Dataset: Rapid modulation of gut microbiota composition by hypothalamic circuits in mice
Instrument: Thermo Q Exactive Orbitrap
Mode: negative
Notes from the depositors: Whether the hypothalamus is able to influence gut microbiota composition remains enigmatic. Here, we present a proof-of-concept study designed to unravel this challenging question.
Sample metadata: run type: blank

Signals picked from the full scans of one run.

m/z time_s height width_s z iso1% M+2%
339.9276 73 5.6e4 16 - - -
122.9771 73 5.5e4 26 - - -
388.9689 73 5.1e4 13 - - -
201.9840 73 4.9e4 16 - - -
137.0117 73 4.6e4 29 - - -
191.1082 73 4.1e4 39 - - -
356.9416 73 3.7e4 16 - - -
61.9865 76 2.0e5 10 - - -
118.0172 76 1.8e5 23 - - -
161.9147 76 1.7e5 20 - - -
109.0420 76 1.4e5 16 - - -
334.1145 76 1.2e5 10 - - -
514.2838 76 9.2e4 16 - - -
62.9853 76 9.0e4 23 - - -
157.9773 76 9.0e4 20 - - -
399.2752 76 7.8e4 23 - - -
279.2328 76 7.2e4 55 - - -
130.0886 76 7.2e4 13 - - -
375.2754 76 7.0e4 23 - - -
273.0758 76 5.1e4 16 - - -
61.9752 76 4.5e4 10 - - -
187.9806 76 4.3e4 10 - - -
126.9895 76 4.1e4 13 - - -
178.0116 76 4.0e4 16 - - -
164.0727 76 3.9e4 13 - - -
423.2747 76 2.7e4 16 - - -
131.0727 80 1.3e5 13 - - -
112.9909 80 1.3e5 62 - - -
126.9304 80 9.4e4 16 - - -
129.0319 80 9.2e4 20 - - -
137.0256 80 6.8e4 36 - - -
91.9909 80 5.9e4 29 - - -
113.0257 80 4.1e4 71 - - -
145.0882 80 4.0e4 39 - - -
132.0216 80 3.0e4 39 - - -
169.0882 80 2.5e4 33 - - -
115.0414 80 2.4e4 23 - - -
98.0257 80 2.2e4 55 - - -
226.9967 83 1.6e5 130 - - -
145.9248 83 1.2e5 36 - - -
136.0528 83 5.2e4 153 - - -
169.8350 86 2.1e5 20 - - -
115.9220 86 1.8e5 29 - - -
167.8376 86 1.8e5 26 - - -
125.0005 86 1.7e5 10 - - -
144.0677 86 1.2e5 20 - - -
171.8328 86 1.2e5 20 - - -
135.0214 86 1.1e5 20 - - -
137.0005 86 9.6e4 13 - - -
118.9320 86 8.0e4 94 - - -
161.0115 86 5.9e4 23 - - -
153.8697 86 5.5e4 16 - - -
101.9347 86 5.2e4 36 - - -
213.0774 86 4.9e4 20 - - -
90.9937 86 4.6e4 33 - - -
187.0264 86 4.3e4 55 - - -
92.0105 86 4.1e4 26 - - -
213.0002 86 3.4e4 39 - - -
148.0529 86 2.3e4 26 - - -
162.9836 90 2.3e5 20 - - -
85.0048 90 2.1e5 20 - - -
199.8056 90 2.0e5 55 - - -
126.0209 90 1.9e5 13 - - -
84.0096 90 1.6e5 120 - - -
215.0564 90 1.6e5 16 - - -
94.0166 90 1.3e5 16 - - -
114.0209 90 1.3e5 126 - - -
201.0777 90 1.3e5 13 - - -
165.0315 90 1.2e5 149 - - -
151.0161 90 1.2e5 13 - - -
245.1031 90 1.1e5 16 - - -
217.0719 90 1.1e5 16 - - -
188.0106 90 1.0e5 13 - - -
255.0876 90 1.0e5 13 - - -
162.0320 90 1.0e5 13 - - -
128.0115 90 9.6e4 23 - - -
169.0152 90 9.3e4 10 - - -
185.0830 90 7.9e4 20 - - -
199.0618 90 7.4e4 26 - - -
268.0047 90 5.8e4 33 - - -
154.9998 90 4.6e4 120 - - -
155.0362 90 4.4e4 52 - - -
192.0676 90 4.3e4 140 - - -
201.8025 90 4.1e4 46 - - -
136.0357 90 3.3e4 117 - - -
152.0112 90 3.3e4 46 - - -
112.0054 90 3.1e4 49 - - -
152.0373 90 2.9e4 33 - - -
172.0987 90 2.4e4 46 - - -
160.8980 93 2.0e5 16 - - -
162.8952 93 2.0e5 16 - - -
172.0274 93 1.5e5 13 - - -
120.9025 93 1.2e5 13 - - -
167.0122 93 1.2e5 23 - - -
185.0464 93 1.2e5 13 - - -
130.0522 93 1.1e5 16 - - -
82.9465 93 6.4e4 68 - - -
171.0309 93 6.3e4 16 - - -
127.0414 93 6.2e4 16 - - -
410.1620 93 5.8e4 23 - - -
143.0361 93 5.6e4 33 - - -
177.0422 93 3.8e4 29 - - -
231.0873 93 3.4e4 81 - - -
119.9871 93 2.8e4 110 - - -
145.0157 93 2.1e4 29 - - -
147.0674 96 7.8e4 23 - - -
188.9504 96 5.4e4 42 - - -
187.0428 96 4.7e4 13 - - -
288.9859 96 4.1e4 36 - - -
213.0047 96 3.2e4 19 - - -
134.9771 96 2.6e4 107 - - -
175.0619 99 1.2e5 20 - - -
223.9004 99 9.1e4 78 - - -
255.0098 99 8.3e4 26 - - -
146.9843 99 6.5e4 46 - - -
140.9771 99 5.4e4 75 - - -
162.8433 99 3.2e4 20 - - -
221.9032 103 2.2e5 78 - - -
110.9003 103 1.9e5 130 - - -
152.9971 103 1.3e5 13 - - -
157.0128 103 7.3e4 39 - - -
203.9373 103 6.2e4 120 - - -
195.8771 103 4.4e4 107 - - -
161.8435 103 3.4e4 117 - - -
229.9375 103 3.3e4 113 - - -
239.0039 103 2.6e4 19 - - -
144.0466 103 2.6e4 78 - - -
160.0627 103 2.3e4 19 - - -
101.0255 103 2.1e4 62 - - -
159.0314 106 7.6e4 29 - - -
103.0410 106 2.4e4 185 - - -
189.8626 106 2.3e4 26 - - -
152.9874 109 1.4e5 13 - - -
96.9705 109 5.6e4 120 - - -
149.9892 109 4.1e4 19 - - -
241.1196 109 3.4e4 23 - - -
251.8384 109 2.4e4 68 - - -
133.0518 112 9.8e4 19 - - -
168.9821 112 7.4e4 19 - - -
185.0572 112 3.4e4 104 - - -
210.8433 112 3.1e4 65 - - -
173.0574 112 2.7e4 26 - - -
180.9244 112 2.3e4 23 - - -
174.9788 116 1.5e5 16 - - -
330.9188 116 1.3e5 78 - - -
73.0296 116 9.8e4 13 - - -
139.0161 116 9.4e4 36 - - -
201.9977 116 8.4e4 19 - - -
155.8753 116 7.7e4 19 - - -
193.8801 116 5.8e4 84 - - -
189.0777 116 5.6e4 29 - - -
168.8588 116 4.7e4 84 - - -
156.0317 116 4.6e4 23 - - -
301.0150 116 4.1e4 16 - - -
170.9453 116 3.9e4 117 - - -
192.0345 116 3.8e4 107 - - -
244.9856 116 3.1e4 58 - - -
200.9320 116 3.1e4 97 - - -
236.0051 116 2.8e4 39 - - -
316.9213 116 2.3e4 42 - - -
191.8561 116 2.2e4 23 - - -
90.9810 119 1.5e5 39 - - -
140.9873 119 8.5e4 13 - - -
182.9231 119 6.6e4 123 - - -
215.0331 119 3.3e4 42 - - -
166.0553 119 2.7e4 68 - - -
115.0413 119 2.5e4 32 - - -
226.8172 119 2.4e4 58 - - -
112.9557 119 2.2e4 49 - - -
211.0365 122 3.5e4 23 - - -
112.8973 122 3.2e4 104 - - -
137.9679 122 2.1e4 19 - - -
241.0125 125 1.3e5 13 - - -
228.9719 125 7.1e4 23 - - -
332.9161 125 5.3e4 78 - - -
329.9226 125 4.3e4 110 - - -
331.9190 125 3.9e4 39 - - -
156.0675 125 3.3e4 65 - - -
119.0362 125 3.3e4 71 - - -
237.8612 125 3.2e4 62 - - -
132.8719 125 2.3e4 36 - - -
279.9603 125 2.3e4 19 - - -
120.0215 128 3.1e4 252 - - -
450.2856 128 2.9e4 42 - - -
171.9481 128 1.9e4 23 - - -
197.0438 128 1.8e4 29 - - -
137.0004 132 6.9e4 36 - - -
144.0314 132 4.4e4 58 - - -
145.0155 132 4.0e4 19 - - -
150.0320 132 4.0e4 71 - - -
193.9795 132 3.9e4 104 - - -
159.0786 132 2.8e4 55 - - -
222.8962 132 2.7e4 52 - - -
181.9005 132 2.4e4 26 - - -
224.0417 132 2.1e4 36 - - -
176.9622 135 2.7e4 55 - - -
264.8802 135 2.0e4 36 - - -
99.9630 138 5.9e4 75 - - -
122.9771 138 3.3e4 110 - - -
155.8668 138 2.2e4 45 - - -
147.0213 138 1.6e4 19 - - -
70.9462 141 2.0e5 117 - - -
72.9433 141 1.3e5 120 - - -
208.9349 141 1.1e5 117 - - -
132.9556 141 7.1e4 84 - - -
467.3013 141 3.4e4 42 - - -
190.9295 141 2.9e4 100 - - -
143.0362 141 2.5e4 16 - - -
163.9999 141 2.5e4 32 - - -
127.0526 141 2.4e4 19 - - -
253.8267 141 2.0e4 23 - - -
159.8797 141 2.0e4 55 - - -
160.0626 145 2.2e5 13 - - -
119.0184 145 1.7e5 13 - - -
90.9814 145 1.4e5 32 - - -
97.9660 145 1.3e5 81 - - -
179.9037 145 1.3e5 81 - - -
96.9231 145 9.6e4 120 - - -
195.9770 145 4.1e4 84 - - -
165.0083 145 2.5e4 32 - - -
211.9139 145 2.5e4 26 - - -
178.0117 145 2.4e4 26 - - -
124.0416 145 2.1e4 52 - - -
191.1085 145 1.9e4 32 - - -
74.9404 148 3.0e4 49 - - -
156.9977 151 9.7e4 10 - - -
84.0208 151 7.3e4 23 - - -
158.8478 151 5.9e4 117 - - -
235.8646 151 3.9e4 65 - - -
193.0876 151 2.6e4 71 - - -
177.9140 151 2.5e4 58 - - -
120.9291 151 2.2e4 55 - - -
187.1093 151 2.0e4 36 - - -
133.0182 151 1.9e4 13 - - -
164.8371 154 2.2e5 123 - - -
142.9741 154 6.2e4 81 - - -
210.9322 154 3.8e4 104 - - -
262.8829 154 3.2e4 65 - - -
253.8350 154 3.0e4 97 - - -
99.0095 154 2.5e4 23 - - -
140.0114 158 6.6e4 49 - - -
197.9636 158 6.3e4 84 - - -
154.0270 158 5.5e4 358 - - -
89.9704 158 4.9e4 110 - - -
256.8219 158 2.8e4 32 - - -
180.9245 158 2.2e4 46 - - -
130.9585 161 2.1e5 117 - - -
183.0052 161 1.6e5 139 - - -
130.9312 161 1.3e5 130 - - -
171.0714 161 1.2e5 13 - - -
234.0664 161 6.8e4 13 - - -
172.9424 161 3.4e4 114 - - -
137.0117 161 3.0e4 294 - - -
129.9375 161 2.7e4 71 - - -
327.2331 161 2.5e4 16 - - -
205.0376 161 2.2e4 23 - - -
155.9951 161 1.7e4 26 - - -
173.0099 164 9.5e4 130 - - -
202.0370 164 8.1e4 13 - - -
136.0548 164 5.1e4 13 - - -
266.1508 164 2.4e4 84 - - -
112.0055 164 2.3e4 62 - - -
172.0238 167 2.1e5 16 - - -
185.9945 167 1.9e5 13 - - -
213.0133 167 1.9e5 16 - - -
194.0052 167 1.5e5 16 - - -
166.0101 167 9.3e4 13 - - -
235.0009 167 8.8e4 13 - - -
191.0320 167 8.6e4 19 - - -
207.9825 167 8.2e4 16 - - -
187.9915 167 5.6e4 13 - - -
201.9684 167 4.5e4 23 - - -
169.0235 167 3.5e4 16 - - -
181.0263 167 2.6e4 91 - - -
90.9858 167 2.5e4 36 - - -
91.0214 167 2.1e4 78 - - -
91.0178 171 3.2e4 62 - - -
189.8626 171 2.4e4 39 - - -
514.2836 171 2.4e4 75 - - -
91.0274 174 1.5e5 29 - - -
137.0004 174 6.4e4 29 - - -
119.0362 174 4.2e4 26 - - -
112.9562 174 3.5e4 46 - - -
163.8406 174 2.6e4 32 - - -
158.9921 174 1.9e4 39 - - -
126.9063 177 2.1e5 16 - - -
136.9926 177 1.5e5 16 - - -
195.9542 177 1.2e5 10 - - -
154.9199 177 3.7e4 75 - - -
167.0209 177 2.2e4 32 - - -
87.9732 180 6.7e4 117 - - -
152.0113 180 3.0e4 55 - - -
127.9406 180 2.8e4 120 - - -
179.0219 180 2.7e4 26 - - -
211.9138 180 2.6e4 26 - - -
215.0330 180 2.5e4 26 - - -
222.0265 180 2.4e4 16 - - -
157.8730 180 2.4e4 84 - - -
137.0003 184 6.6e4 16 - - -
191.1084 184 2.5e4 58 - - -
186.0426 184 2.4e4 36 - - -
237.8612 184 2.1e4 19 - - -
229.0388 187 1.4e5 13 - - -
90.9808 187 1.4e5 29 - - -
112.9827 187 4.8e4 42 - - -
173.9664 187 4.8e4 32 - - -
149.9893 187 4.5e4 62 - - -
121.0420 187 3.0e4 159 - - -
180.9009 187 2.6e4 32 - - -
450.2863 187 2.4e4 36 - - -
453.2854 187 2.4e4 23 - - -
112.9563 187 2.4e4 16 - - -
213.8798 187 2.1e4 49 - - -
121.9526 187 1.9e4 32 - - -
127.0527 187 1.9e4 26 - - -
91.0287 190 7.8e4 19 - - -
140.9874 190 7.5e4 84 - - -
251.8383 190 2.9e4 19 - - -
177.0423 190 2.4e4 110 - - -
97.0053 190 1.8e4 29 - - -
132.9854 190 1.8e4 49 - - -
204.9250 193 2.0e5 36 - - -
177.9065 193 1.7e5 36 - - -
137.9191 193 1.6e5 113 - - -
220.8989 193 6.2e4 94 - - -
91.9908 193 5.0e4 94 - - -
235.8645 193 3.2e4 26 - - -
227.0932 193 2.7e4 13 - - -
211.0366 193 2.6e4 49 - - -
278.8571 193 2.5e4 23 - - -
166.0552 193 2.5e4 29 - - -
222.9029 193 2.4e4 26 - - -
298.1564 193 2.4e4 23 - - -
84.9912 197 5.6e4 234 - - -
217.9922 197 4.7e4 52 - - -
289.9020 197 4.0e4 68 - - -
262.8831 197 3.8e4 26 - - -
194.9895 197 3.5e4 71 - - -
172.0989 197 2.4e4 45 - - -
375.2755 197 2.3e4 48 - - -
74.9404 197 1.8e4 13 - - -
229.0064 200 2.0e5 207 - - -
206.9225 200 7.3e4 32 - - -
114.9929 200 3.4e4 110 - - -
222.8962 200 2.2e4 23 - - -
169.0882 200 1.8e4 23 - - -
350.1258 203 2.8e4 42 - - -
183.0090 203 2.1e4 32 - - -
158.0477 203 1.7e4 26 - - -
61.9905 206 1.3e5 16 - - -
146.9731 206 9.0e4 78 - - -
137.0003 206 6.0e4 19 - - -
147.0059 206 5.5e4 110 - - -
161.8769 206 2.5e4 49 - - -
137.9679 206 1.9e4 26 - - -
247.9174 209 2.3e5 23 - - -
316.9214 209 1.9e5 23 - - -
332.8953 209 1.4e5 23 - - -
146.9609 209 1.0e5 26 - - -
232.0464 209 9.1e4 23 - - -
417.8730 209 6.3e4 16 - - -
229.0131 209 4.7e4 52 - - -
247.8925 209 3.7e4 16 - - -
236.0053 209 3.2e4 107 - - -
183.0142 209 1.8e4 33 - - -
164.8920 209 1.7e4 33 - - -
216.8773 213 1.8e5 13 - - -
209.0423 213 1.6e5 13 - - -
107.9950 213 1.6e5 16 - - -
62.9853 213 1.6e5 16 - - -
164.9390 213 1.5e5 26 - - -
187.9807 213 1.2e5 13 - - -
147.9642 213 1.2e5 26 - - -
161.9147 213 1.1e5 16 - - -
254.0151 213 1.1e5 49 - - -
222.8304 213 4.4e4 13 - - -
401.8988 213 4.1e4 13 - - -
188.0571 213 3.8e4 42 - - -
273.0756 213 2.9e4 52 - - -
164.9449 213 2.7e4 16 - - -
246.9817 213 2.5e4 23 - - -
279.9604 216 1.8e5 20 - - -
159.9663 216 7.9e4 36 - - -
348.8693 216 5.3e4 19 - - -
278.9641 216 5.0e4 20 - - -
261.9496 216 5.0e4 26 - - -
203.9794 216 3.6e4 26 - - -
280.9602 216 3.5e4 26 - - -
147.0163 216 2.7e4 52 - - -
259.9885 216 2.6e4 23 - - -
255.9939 216 2.2e4 23 - - -
424.1774 216 2.1e4 42 - - -
155.9951 216 1.6e4 20 - - -
255.0294 216 1.6e4 33 - - -
339.9276 219 1.6e5 23 1 14 -
61.9863 219 1.1e5 29 - - -
356.9418 219 1.0e5 29 - - -
200.9877 219 8.6e4 23 - - -
137.0004 219 6.4e4 26 - - -
442.9156 219 6.4e4 23 - - -
